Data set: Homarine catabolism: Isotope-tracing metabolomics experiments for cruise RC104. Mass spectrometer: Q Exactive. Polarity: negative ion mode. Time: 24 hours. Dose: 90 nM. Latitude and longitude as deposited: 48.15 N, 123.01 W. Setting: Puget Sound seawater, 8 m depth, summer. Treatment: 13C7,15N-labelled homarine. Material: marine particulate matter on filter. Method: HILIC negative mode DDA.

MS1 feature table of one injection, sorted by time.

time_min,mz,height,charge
19.61,120.019,3.8e4,-
19.61,127.050,3.5e4,-
19.61,178.061,3.2e4,-
19.61,137.046,3.2e4,-
19.61,200.093,3.1e4,-
19.61,198.078,3.0e4,-
19.61,162.030,2.3e4,-
19.61,115.014,2.1e4,-
19.61,168.041,2.1e4,-
19.61,94.040,2.1e4,-
19.61,225.089,2.0e4,-
19.61,97.003,1.8e4,-
19.61,125.071,1.7e4,-
19.61,176.057,1.7e4,-
19.61,172.051,1.4e4,-
19.63,159.030,2.0e4,-
19.63,218.068,1.7e4,-
19.63,99.925,1.4e4,-
19.65,61.115,9.0e4,-
19.65,212.874,4.9e4,-
19.65,211.279,4.7e4,-
19.65,114.018,4.6e4,-
19.65,247.912,2.1e4,-
19.65,96.910,1.6e4,-
19.65,119.035,1.6e4,-
19.65,123.030,1.4e4,-
19.67,141.029,2.3e4,-
19.67,272.865,1.8e4,-
19.70,165.077,3.4e4,-
19.70,79.029,2.2e4,-
19.70,94.913,1.6e4,-
19.72,207.088,1.5e4,-
19.74,215.082,1.8e4,-
19.74,155.045,1.6e4,-
19.76,99.055,1.7e4,-
19.76,224.907,1.6e4,-
19.76,143.035,1.5e4,-
19.78,261.891,1.5e4,-
19.80,254.919,2.2e4,-
19.80,71.013,1.7e4,-
19.80,142.962,1.5e4,-
19.80,160.948,1.3e4,-
19.83,277.889,2.2e4,-
19.83,172.976,1.4e4,-
19.83,293.865,1.4e4,-
19.85,227.915,2.2e4,-
19.85,176.082,1.7e4,-
19.87,212.017,4.0e4,-
19.90,202.918,1.8e4,-
19.92,121.028,3.0e4,-
19.92,224.918,1.9e4,-
19.92,212.026,1.7e4,-
19.95,93.044,1.5e4,-
19.98,150.030,3.3e4,-
19.98,117.045,1.7e4,-
19.98,61.026,1.5e4,-
19.98,253.902,1.5e4,-
20.00,118.941,3.0e4,-
20.00,394.851,1.7e4,-
20.00,96.987,1.6e4,-
20.00,293.865,1.5e4,-
20.00,177.041,1.4e4,-
20.02,84.019,3.2e4,-
20.02,119.035,1.9e4,-
20.02,206.162,1.7e4,-
20.02,136.014,1.6e4,-
20.05,121.028,2.6e4,-
20.11,249.884,2.3e4,-
20.13,61.115,8.9e4,-
20.13,211.279,4.8e4,-
20.15,69.008,3.2e4,-
20.15,61.015,2.2e4,-
20.17,228.070,2.1e4,-
20.17,293.176,1.9e4,-
20.17,168.077,1.7e4,-
20.17,149.054,1.5e4,-
20.19,130.963,1.6e4,-
20.19,235.121,1.6e4,-
20.22,327.863,2.1e4,-
20.22,159.030,1.7e4,-
20.22,182.955,1.5e4,-
20.22,138.940,1.4e4,-
20.24,428.826,1.6e4,-
20.26,121.028,3.5e4,-
20.26,61.026,1.6e4,-
20.29,61.036,3.8e4,-
20.29,212.132,3.7e4,-
20.29,277.889,1.8e4,-
20.31,247.912,1.8e4,-
20.31,61.005,1.6e4,-
20.33,199.910,1.7e4,-
20.33,165.018,1.5e4,-
20.35,160.953,1.5e4,-
20.37,212.123,1.8e4,-
20.39,152.046,5.3e4,-
20.39,143.035,1.6e4,-
20.39,203.057,1.5e4,-
20.39,79.029,1.5e4,-
20.42,294.904,1.8e4,-
20.44,212.131,4.4e4,-
20.44,121.028,2.9e4,-
20.44,61.017,2.5e4,-
20.44,474.035,2.4e4,-
20.44,224.918,1.9e4,-
20.46,264.900,2.2e4,-
20.46,162.078,1.9e4,-
20.46,117.045,1.6e4,-
20.46,92.974,1.6e4,-
20.48,121.954,2.1e4,-
20.48,335.852,1.7e4,-
20.50,66.008,8.6e4,-
20.50,210.078,1.8e4,-
20.50,167.057,1.7e4,-
20.50,200.057,1.4e4,-
20.50,61.005,1.4e4,-
20.53,164.046,5.5e4,-
20.53,142.962,1.7e4,-
20.53,122.024,1.5e4,-
20.53,73.016,1.4e4,-
20.55,302.866,2.1e4,-
20.55,347.859,1.4e4,-
20.55,61.020,1.4e4,-
20.57,146.096,2.2e4,-
20.57,160.964,1.9e4,-
20.57,261.891,1.8e4,-
20.57,216.077,1.5e4,-
20.57,114.055,1.4e4,-
20.59,61.115,8.4e4,-
20.61,211.280,4.1e4,-
20.63,172.969,4.5e4,-
20.63,297.886,1.7e4,-
20.63,93.027,1.4e4,-
20.63,190.061,1.4e4,-
20.66,212.132,3.2e4,-
20.68,157.011,1.5e4,-
20.68,122.071,1.5e4,-
20.72,141.000,6.8e4,-
20.72,84.044,1.6e4,-
20.72,118.003,1.6e4,-
20.72,93.045,1.4e4,-
20.74,131.035,1.1e5,-
20.74,135.019,2.9e4,-
20.74,107.037,2.5e4,-
20.74,132.019,2.3e4,-
20.74,169.051,1.3e4,-
20.76,137.054,1.8e4,-
20.76,168.041,1.6e4,-
20.76,207.088,1.6e4,-
20.76,61.003,1.5e4,-
20.76,156.041,1.5e4,-
20.78,206.162,1.6e4,-
20.78,253.902,1.4e4,-
20.81,249.884,2.5e4,-
20.83,212.874,5.0e4,-
20.83,61.016,2.5e4,-
20.83,138.940,1.8e4,-
20.85,121.028,3.5e4,-
20.85,150.937,1.5e4,-
20.85,344.852,1.5e4,-
20.87,297.886,2.1e4,-
20.92,61.998,2.2e4,-
20.92,278.881,1.9e4,-
20.94,255.901,3.6e4,-
20.94,121.028,2.5e4,-
20.94,157.011,1.7e4,-
20.94,158.955,1.4e4,-
20.96,212.132,3.4e4,-
20.96,212.019,2.9e4,-
20.96,192.909,1.4e4,-
21.00,176.057,1.5e4,-
21.02,230.104,1.5e4,-
21.05,294.877,3.7e4,-
21.05,135.030,3.2e4,-
21.05,108.038,2.5e4,-
21.05,162.030,1.8e4,-
21.05,159.030,1.7e4,-
21.05,155.035,1.4e4,-
21.07,212.123,1.8e4,-
21.07,82.048,1.5e4,-
21.11,61.000,9.2e4,-
21.11,212.017,3.8e4,-
21.11,312.902,1.4e4,-
21.11,135.038,1.4e4,-
21.13,61.115,7.4e4,-
21.15,157.011,1.6e4,-
21.15,134.046,1.4e4,-
21.17,121.028,4.3e4,-
21.17,212.026,1.7e4,-
21.19,428.826,1.8e4,-
21.19,198.954,1.5e4,-
21.22,94.913,2.1e4,-
21.22,293.176,1.5e4,-
21.24,274.881,1.9e4,-
21.24,335.852,1.7e4,-
21.24,93.000,1.5e4,-
21.26,72.008,1.5e4,-
21.26,61.026,1.4e4,-
21.26,126.018,1.4e4,-
21.28,61.115,7.3e4,-
21.28,150.937,1.6e4,-
